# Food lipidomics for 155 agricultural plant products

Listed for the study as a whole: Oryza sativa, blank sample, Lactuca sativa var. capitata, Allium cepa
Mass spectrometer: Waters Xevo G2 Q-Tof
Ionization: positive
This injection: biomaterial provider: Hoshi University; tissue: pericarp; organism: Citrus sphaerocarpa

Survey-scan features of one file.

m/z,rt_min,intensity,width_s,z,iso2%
311.313,2.96,6.6e2,3,-,-
215.021,2.96,5.0e2,2,-,-
829.506,2.96,5.0e2,3,-,-
599.405,2.96,3.5e2,2,-,-
147.931,2.96,1.0e3,4,-,-
171.152,2.96,5.7e2,3,-,-
578.425,2.96,4.7e2,9,-,-
833.547,2.96,3.2e2,1,-,-
813.505,2.97,7.0e2,2,-,-
807.549,2.97,4.6e2,1,-,-
812.532,2.97,3.4e2,2,-,-
627.465,2.97,3.3e2,2,-,-
790.554,2.98,9.6e2,3,-,-
643.518,2.98,4.7e2,1,-,-
796.542,2.98,3.5e2,4,-,-
806.565,2.98,3.4e2,2,-,-
789.500,2.98,3.0e2,4,-,-
171.150,2.98,5.5e2,3,-,-
774.506,2.98,5.0e2,2,-,-
359.315,2.98,3.9e2,4,-,-
690.512,2.99,3.4e2,3,-,-
824.547,2.99,1.0e3,5,-,-
796.394,2.99,4.2e2,5,-,-
566.383,3.00,5.5e2,3,-,-
215.014,3.00,5.1e2,4,-,-
744.546,3.00,4.2e2,2,-,-
584.408,3.00,3.5e2,4,-,-
188.958,3.00,6.3e2,5,-,-
129.103,3.01,3.3e2,5,-,-
690.497,3.02,3.7e2,3,-,-
639.500,3.02,3.2e2,3,-,-
381.273,3.03,1.4e3,3,-,-
450.358,3.04,7.5e2,1,-,-
714.505,3.04,5.3e2,2,-,-
382.288,3.04,3.6e2,5,-,-
567.439,3.04,8.8e2,6,-,-
435.328,3.04,6.9e2,1,-,-
603.441,3.04,6.6e2,4,1,-
170.132,3.04,5.6e2,5,-,-
639.487,3.04,3.5e2,3,-,-
393.300,3.04,3.3e2,3,-,-
167.104,3.05,3.8e2,4,-,-
585.434,3.05,3.2e2,3,-,-
190.963,3.06,5.9e2,4,-,-
692.520,3.06,5.7e2,3,-,-
114.092,3.07,7.1e2,3,-,-
169.131,3.07,3.8e2,4,-,-
453.348,3.08,3.7e2,5,-,-
363.268,3.09,6.7e2,7,-,-
381.282,3.09,1.4e3,7,-,-
190.959,3.09,5.4e2,8,-,-
680.463,3.09,5.0e2,4,-,-
301.217,3.09,3.5e2,4,-,-
413.265,3.11,1.2e3,6,-,-
188.957,3.11,6.0e2,5,-,-
583.414,3.11,5.9e2,6,-,-
520.355,3.11,3.5e2,4,-,-
675.490,3.11,3.5e2,4,-,-
363.262,3.12,5.6e2,6,-,-
772.545,3.14,1.0e3,5,-,-
451.356,3.14,8.2e2,5,-,-
429.240,3.14,5.8e2,6,-,-
422.327,3.14,5.5e2,7,-,-
566.380,3.14,5.5e2,8,-,-
382.281,3.14,4.9e2,7,-,-
478.352,3.14,4.9e2,4,-,-
814.558,3.14,4.4e2,3,-,-
798.583,3.14,3.8e2,6,-,-
191.071,3.15,7.4e2,5,-,-
599.413,3.15,4.5e2,5,-,-
668.516,3.15,3.5e2,8,-,-
147.931,3.15,7.9e2,7,-,-
584.414,3.15,7.4e2,3,-,-
579.438,3.15,6.1e2,8,-,-
651.507,3.15,3.3e2,4,-,-
147.065,3.16,3.1e2,5,-,-
592.451,3.17,8.1e2,2,1,-
597.409,3.18,7.0e2,3,-,-
372.310,3.18,6.1e2,5,1,-
408.765,3.19,5.5e2,2,-,-
798.569,3.19,4.8e2,6,-,-
809.551,3.19,3.7e2,3,-,-
393.287,3.20,3.2e2,5,-,-
714.507,3.21,4.0e2,2,-,-
176.086,3.21,3.9e2,1,-,-
782.529,3.21,3.2e2,4,-,-
171.151,3.22,5.2e2,17,-,-
796.556,3.22,4.2e2,3,-,-
872.524,3.22,7.3e2,2,-,-
151.112,3.22,4.0e2,2,-,-
209.081,3.23,4.5e2,2,-,-
855.494,3.23,3.6e2,2,-,-
861.473,3.23,3.2e2,2,-,-
170.131,3.23,6.5e2,6,-,-
872.541,3.23,5.1e2,2,1,-
163.038,3.23,4.8e2,1,-,-
215.017,3.24,6.3e2,4,-,-
190.956,3.24,5.2e2,2,-,-
413.261,3.24,5.1e2,1,-,-
435.325,3.25,6.4e2,1,-,-
594.457,3.25,5.8e2,1,-,-
392.286,3.26,1.0e3,4,-,-
429.374,3.26,7.2e2,2,1,-
1148.839,3.26,1.4e3,2,-,-
1147.833,3.26,1.1e3,3,-,-
436.348,3.26,4.8e2,3,-,-
1149.828,3.26,5.6e2,2,-,-
538.388,3.27,4.3e2,2,-,-
790.544,3.28,8.5e2,4,-,-
653.517,3.28,3.1e2,4,-,-
381.279,3.28,6.5e2,4,-,-
1160.836,3.28,5.3e2,3,-,-
773.544,3.28,5.0e2,1,-,-
435.336,3.28,3.7e2,3,-,-
756.577,3.28,3.7e2,3,-,-
804.528,3.28,3.0e2,2,-,-
128.110,3.29,3.7e2,6,-,-
688.500,3.29,3.2e2,3,-,-
774.558,3.29,9.7e2,2,1,-
170.123,3.29,5.4e2,1,-,-
215.011,3.29,5.2e2,2,-,-
832.509,3.29,3.9e2,3,-,-
758.568,3.29,3.7e2,4,-,-
114.087,3.29,3.7e2,1,-,-
586.430,3.30,4.0e2,2,-,-
1154.889,3.30,3.6e2,2,-,-
714.503,3.30,7.5e2,5,1,-
796.566,3.30,6.1e2,2,-,-
381.288,3.30,5.6e2,4,-,-
1159.840,3.30,5.4e2,3,-,-
111.092,3.30,4.1e2,11,-,-
738.505,3.30,9.3e2,1,1,-
128.106,3.30,8.5e2,2,-,-
730.558,3.30,6.8e2,2,-,-
688.470,3.30,3.5e2,1,-,-
690.496,3.31,7.2e2,3,-,-
1171.828,3.31,5.4e2,3,1,-
714.520,3.31,4.7e2,6,-,-
139.120,3.31,3.2e2,1,-,-
170.128,3.31,7.4e2,17,-,-
739.548,3.31,3.5e2,8,-,-
868.542,3.31,3.4e2,3,-,-
467.222,3.32,1.4e3,3,-,-
167.032,3.33,9.8e2,4,-,-
772.545,3.33,7.7e2,5,-,-
125.109,3.33,3.5e2,4,-,-
465.224,3.34,1.0e3,4,-,-
169.135,3.34,7.8e2,2,-,-
383.398,3.34,3.8e2,2,-,-
1121.624,3.36,1.1e3,3,1,-
801.601,3.36,3.2e2,4,-,-
858.539,3.38,1.3e3,5,-,-
392.287,3.38,7.3e2,10,-,-
600.437,3.40,8.4e2,6,-,-
690.505,3.40,6.2e2,7,-,-
875.540,3.40,4.4e2,4,-,-
203.180,3.40,3.3e2,5,-,-
714.512,3.41,6.5e2,5,-,-
1177.858,3.43,7.3e2,6,-,-
128.107,3.43,4.2e2,7,-,-
771.579,3.43,3.9e2,5,-,-
1176.879,3.44,1.4e3,6,-,-
775.575,3.44,3.7e2,6,-,-
788.588,3.44,3.1e2,4,-,-
753.568,3.45,6.7e2,4,1,-
147.926,3.45,4.1e2,2,-,-
420.319,3.45,1.0e3,7,-,-
820.587,3.45,5.6e2,4,-,-
783.563,3.45,3.3e2,7,-,-
808.520,3.45,3.3e2,7,-,-
169.137,3.46,5.0e2,9,-,-
756.553,3.46,4.2e2,4,-,-
822.575,3.46,4.2e2,4,-,-
450.349,3.46,3.8e2,3,-,-
816.627,3.46,3.3e2,1,-,-
787.554,3.47,5.3e2,2,-,-
712.502,3.47,3.2e2,1,-,-
337.273,3.47,3.0e2,4,-,-
765.532,3.47,6.6e2,2,-,-
1064.610,3.47,3.2e2,4,-,-
741.531,3.48,6.1e2,6,-,-
149.929,3.48,5.5e2,7,-,-
787.518,3.48,3.9e2,3,-,-
800.594,3.48,5.6e2,3,-,-
820.570,3.48,4.9e2,3,1,-
169.130,3.48,4.2e2,7,-,-
167.036,3.48,4.1e2,11,-,-
209.081,3.48,3.1e2,3,-,-
771.575,3.50,5.6e2,6,-,-
381.276,3.50,4.9e2,7,-,-
754.550,3.50,3.1e2,6,-,-
171.144,3.51,8.2e2,4,-,-
190.958,3.51,7.2e2,31,-,-
155.114,3.51,4.1e2,4,-,-
788.602,3.51,3.9e2,10,-,-
707.454,3.51,3.9e2,4,-,-
1045.490,3.52,1.3e3,5,-,-
774.561,3.52,6.4e2,4,-,-
770.561,3.52,5.8e2,5,-,-
757.554,3.52,3.1e2,6,-,-
829.641,3.52,3.0e2,4,-,-
784.598,3.54,8.6e2,9,-,-
615.487,3.54,6.4e2,5,-,-
430.372,3.54,6.3e2,11,-,-
784.547,3.54,5.7e2,8,-,-
786.588,3.54,4.1e2,10,-,-
571.467,3.54,3.2e2,4,-,-
853.535,3.54,3.1e2,6,-,-
802.610,3.56,1.1e3,13,-,-
939.415,3.56,5.1e2,5,-,-
808.572,3.56,4.7e2,11,-,-
399.348,3.56,4.5e2,9,-,-
844.659,3.56,4.1e2,7,-,-
918.699,3.56,3.1e2,8,-,-
859.530,3.58,7.8e2,3,-,-
862.566,3.58,5.5e2,8,-,-
821.531,3.58,4.2e2,5,-,-
855.495,3.58,3.8e2,6,-,-
810.538,3.59,9.9e2,8,-,-
825.596,3.59,7.5e2,9,-,-
811.521,3.59,6.9e2,3,-,-
782.555,3.60,9.4e2,8,-,-
169.133,3.60,5.4e2,22,-,-
392.282,3.61,4.6e2,13,-,-
801.529,3.61,3.1e2,7,-,-
599.471,3.62,7.1e2,4,-,-
765.529,3.62,7.0e2,9,-,-
758.511,3.62,7.0e2,6,-,-
427.389,3.62,5.5e2,3,-,-
690.521,3.62,3.8e2,8,-,-
807.588,3.62,3.6e2,7,-,-
809.519,3.62,3.5e2,5,-,-
790.537,3.62,3.4e2,5,-,-
589.474,3.62,3.3e2,3,-,-
745.500,3.64,1.1e3,4,-,-
574.496,3.64,8.3e2,5,-,-
783.525,3.64,8.1e2,2,-,-
819.572,3.64,4.3e2,3,-,-
777.553,3.64,3.3e2,14,-,-
815.581,3.65,4.3e2,8,-,-
843.634,3.65,4.0e2,5,-,-
111.092,3.65,3.7e2,11,-,-
806.556,3.65,3.6e2,6,-,-
569.428,3.65,3.6e2,14,-,-
816.649,3.65,3.5e2,11,-,-
724.490,3.66,5.8e2,6,-,-
826.605,3.66,5.0e2,15,1,-
169.136,3.66,4.0e2,17,-,-
128.106,3.66,3.1e2,7,-,-
864.573,3.68,1.0e3,23,-,-
588.502,3.68,5.5e2,7,-,-
1489.034,3.68,4.6e2,4,-,-
710.496,3.70,8.3e2,8,-,-
864.533,3.70,7.7e2,6,-,-
188.959,3.70,7.5e2,20,-,-
735.565,3.70,4.0e2,10,-,-
712.484,3.74,1.0e3,18,-,-
806.543,3.74,1.0e3,16,-,-
758.552,3.74,5.8e2,5,-,-
171.149,3.76,4.8e2,14,-,-
834.601,3.83,1.2e3,11,-,-
747.513,3.83,7.7e2,11,-,-
866.582,3.83,7.1e2,15,1,57
799.625,3.83,5.0e2,11,-,-
713.487,3.83,4.8e2,52,-,-
1492.037,3.86,8.0e2,6,1,-
764.549,3.86,5.9e2,12,-,-
188.962,3.86,5.7e2,13,-,-
796.635,3.86,5.7e2,17,-,-
797.615,3.86,4.8e2,9,1,-
599.503,3.90,1.1e3,7,-,-
712.497,3.90,1.1e3,27,-,-
817.597,3.90,8.5e2,15,1,-
651.537,3.90,6.9e2,13,-,-
823.621,3.90,3.7e2,25,-,-
1468.041,3.93,4.6e2,11,-,-
184.076,3.93,4.4e2,30,-,-
865.602,3.93,3.4e2,17,-,-
760.528,3.95,7.1e2,15,-,-
836.629,3.95,6.2e2,12,-,-
543.492,3.98,1.3e3,9,-,-
616.494,3.98,1.3e3,9,-,-
756.346,3.98,1.1e3,11,-,-
1540.129,3.98,1.1e3,19,-,-
757.426,3.98,9.5e2,15,-,-
1443.046,4.02,1.4e3,6,-,-
1564.127,4.02,1.2e3,9,-,-
594.527,4.02,5.6e2,9,-,-
1446.044,4.02,3.4e2,14,-,-
1455.041,4.05,1.1e3,13,-,-
147.930,4.05,6.3e2,23,-,-
805.557,4.05,5.2e2,11,-,-
783.369,4.05,5.1e2,9,-,-
689.504,4.05,3.6e2,20,-,-
843.599,4.05,3.3e2,12,-,-
838.651,4.05,3.1e2,9,-,-
820.607,4.08,1.2e3,17,-,-
691.516,4.08,1.0e3,11,-,-
821.643,4.08,9.3e2,15,-,-
612.527,4.08,8.7e2,13,-,-
804.532,4.08,8.4e2,12,-,-
735.575,4.08,7.6e2,7,-,-
868.646,4.08,6.5e2,22,-,-
842.666,4.08,4.9e2,11,-,-
895.670,4.08,4.6e2,11,-,-
828.631,4.11,1.4e3,13,-,-
886.694,4.11,7.7e2,13,-,-
731.518,4.11,6.4e2,12,-,-
188.955,4.11,5.2e2,7,-,-
836.647,4.11,4.5e2,21,-,-
788.545,4.11,3.9e2,21,-,-
565.517,4.14,1.2e3,6,-,-
826.651,4.14,1.1e3,8,-,-
754.555,4.14,8.4e2,21,-,-
808.551,4.14,7.7e2,8,-,-
840.571,4.14,6.4e2,19,-,-
1473.088,4.14,6.0e2,20,-,-
863.627,4.14,5.5e2,12,-,-
901.745,4.14,3.6e2,12,-,-
808.593,4.17,1.3e3,8,-,-
721.561,4.17,8.7e2,10,-,-
720.548,4.21,1.4e3,14,-,-
866.620,4.21,1.0e3,12,-,-
1124.721,4.21,3.5e2,12,-,-
171.146,4.21,3.4e2,15,-,-
707.551,4.24,3.6e2,19,-,-
963.649,4.24,3.3e2,12,-,-
880.669,4.27,8.1e2,8,-,-
843.619,4.27,6.8e2,27,-,-
825.668,4.30,1.1e3,20,-,-
883.691,4.30,1.0e3,19,-,-
863.646,4.30,9.5e2,14,-,-
815.565,4.30,6.7e2,12,-,-
784.412,4.30,4.5e2,12,-,-
591.439,4.30,4.4e2,8,-,-
867.700,4.30,4.1e2,10,-,-
672.555,4.34,1.2e3,8,-,-
391.287,4.34,1.0e3,12,-,-
856.664,4.34,8.9e2,23,-,-
697.482,4.34,7.5e2,17,-,-
861.669,4.34,6.8e2,14,-,-
895.691,4.34,6.5e2,17,-,-
673.478,4.34,6.3e2,27,1,-
689.499,4.34,6.3e2,20,-,-
715.484,4.34,5.5e2,18,-,-
653.524,4.34,5.4e2,8,-,-
835.641,4.34,4.8e2,15,-,-
849.620,4.34,4.5e2,14,-,-
626.524,4.34,3.6e2,14,-,-
815.624,4.34,3.0e2,14,-,-
849.660,4.37,1.4e3,19,1,-
867.662,4.37,1.2e3,12,-,-
655.532,4.37,8.1e2,14,-,-
896.714,4.37,7.8e2,15,-,-
814.608,4.37,7.0e2,9,-,-
455.351,4.37,5.0e2,16,-,-
427.387,4.37,4.1e2,22,-,-
806.582,4.37,3.4e2,15,-,-
844.638,4.37,3.2e2,15,-,-
896.701,4.41,8.3e2,14,-,-
149.932,4.41,8.2e2,78,-,-
170.129,4.41,6.2e2,27,-,-
695.449,4.41,4.9e2,9,-,-
851.645,4.44,1.3e3,6,-,-
811.594,4.44,1.3e3,13,-,-
923.701,4.44,5.6e2,7,-,-
619.511,4.47,9.8e2,15,-,-
169.134,4.47,9.1e2,17,-,-
828.576,4.47,7.0e2,14,-,-
915.721,4.47,3.1e2,11,-,-
898.703,4.50,1.2e3,14,-,-
856.678,4.50,1.1e3,11,1,-
623.503,4.50,9.4e2,7,-,-
896.691,4.50,8.2e2,9,-,-
855.705,4.50,7.9e2,15,-,-
750.599,4.50,6.7e2,9,-,-
599.507,4.50,6.5e2,11,-,-
874.707,4.50,4.5e2,18,-,-
863.676,4.52,1.3e3,17,-,-
816.575,4.52,1.2e3,9,1,-
864.665,4.52,1.1e3,19,-,-
818.651,4.52,1.0e3,6,-,-
679.527,4.52,9.8e2,12,-,-
885.700,4.52,4.0e2,8,-,-
930.724,4.52,4.0e2,15,-,-
960.754,4.52,3.2e2,14,-,-
170.126,4.55,4.1e2,10,-,-
1261.728,4.55,3.3e2,8,-,-
749.579,4.58,1.0e3,8,-,-
781.583,4.58,5.5e2,10,-,-
597.479,4.58,5.4e2,9,-,-
899.659,4.58,5.3e2,6,-,-
111.093,4.58,3.7e2,21,-,-
802.633,4.60,1.4e3,9,-,-
595.511,4.60,6.8e2,6,-,-
766.533,4.60,6.6e2,6,-,-
661.524,4.60,6.5e2,15,-,-
953.752,4.62,6.6e2,11,-,-
808.578,4.62,6.4e2,9,-,-
940.753,4.62,5.1e2,9,-,-
